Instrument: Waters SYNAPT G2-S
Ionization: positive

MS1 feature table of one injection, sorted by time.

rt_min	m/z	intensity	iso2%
9.01	528.260	4.5e2	-
9.02	320.112	5.9e2	-
9.02	510.245	5.2e2	-
9.03	457.222	7.4e2	-
9.03	146.092	4.3e2	-
9.04	242.281	7.6e2	-
9.04	111.090	7.5e2	-
9.04	479.215	5.8e2	-
9.04	479.312	4.4e2	-
9.04	390.161	7.6e2	-
9.04	493.223	5.6e2	-
9.05	581.280	5.2e2	-
9.05	224.089	4.7e2	-
9.05	480.211	4.6e2	-
9.05	621.281	4.3e2	-
9.05	439.210	6.6e2	-
9.05	1054.286	7.8e2	-
9.05	397.137	5.1e2	-
9.05	124.086	5.0e2	-
9.05	910.241	4.6e2	-
9.05	345.082	4.4e2	-
9.06	240.228	7.1e2	-
9.06	550.247	6.8e2	-
9.06	528.255	6.6e2	-
9.06	462.181	4.3e2	-
9.06	598.308	5.3e2	-
9.06	517.164	5.0e2	-
9.07	329.102	8.3e2	-
9.07	324.139	5.9e2	-
9.07	295.124	5.6e2	-
9.07	405.160	5.4e2	-
9.07	412.213	4.4e2	-
9.07	340.217	4.7e2	-
9.07	400.136	6.2e2	-
9.07	272.090	5.1e2	-
9.07	297.140	4.3e2	-
9.08	381.074	7.3e2	-
9.08	356.110	5.7e2	-
9.08	652.321	5.1e2	-
9.08	433.157	4.8e2	-
9.08	836.225	6.0e2	-
9.08	275.101	5.0e2	-
9.09	364.136	6.7e2	-
9.09	471.172	5.0e2	-
9.09	311.192	4.8e2	-
9.09	412.218	4.6e2	-
9.09	626.323	4.4e2	-
9.09	341.237	8.2e2	-
9.09	576.260	5.4e2	-
9.09	910.238	5.0e2	-
9.10	541.358	6.8e2	-
9.10	59.060	4.5e2	-
9.10	388.389	4.2e2	-
9.10	201.120	4.2e2	-
9.10	391.147	7.6e2	-
9.10	1055.280	6.8e2	-
9.10	981.251	6.5e2	-
9.10	550.234	5.1e2	-
9.10	188.145	5.1e2	-
9.13	581.285	4.9e2	-
9.17	908.235	8.7e2	-
9.17	603.270	4.5e2	-
9.17	577.249	4.7e2	-
9.18	183.191	5.4e2	-
9.18	1057.274	4.4e2	-
9.18	486.181	4.3e2	-
9.18	390.161	7.1e2	-
9.18	432.176	6.1e2	-
9.18	572.228	5.0e2	-
9.19	501.191	7.5e2	-
9.19	550.242	6.2e2	-
9.19	409.178	5.4e2	-
9.19	577.243	5.2e2	-
9.19	687.192	4.4e2	-
9.19	275.089	4.3e2	-
9.22	630.274	4.4e2	-
9.22	324.150	7.8e2	-
9.22	1055.288	6.9e2	-
9.22	280.093	6.1e2	-
9.22	312.149	6.1e2	-
9.22	303.104	5.2e2	-
9.22	761.213	6.7e2	-
9.22	461.194	6.2e2	-
9.22	464.294	5.0e2	-
9.23	510.248	7.3e2	-
9.23	1055.275	7.0e2	-
9.23	364.137	6.3e2	-
9.23	608.293	5.5e2	-
9.23	338.141	4.2e2	-
9.23	446.128	8.7e2	-
9.23	554.280	6.1e2	-
9.23	581.283	4.7e2	-
9.23	111.090	7.9e2	-
9.23	391.149	5.1e2	-
9.23	462.184	4.9e2	-
9.23	374.336	4.7e2	-
9.23	152.105	4.5e2	-
9.24	261.074	4.8e2	-
9.24	464.291	4.4e2	-
9.24	1054.284	7.9e2	-
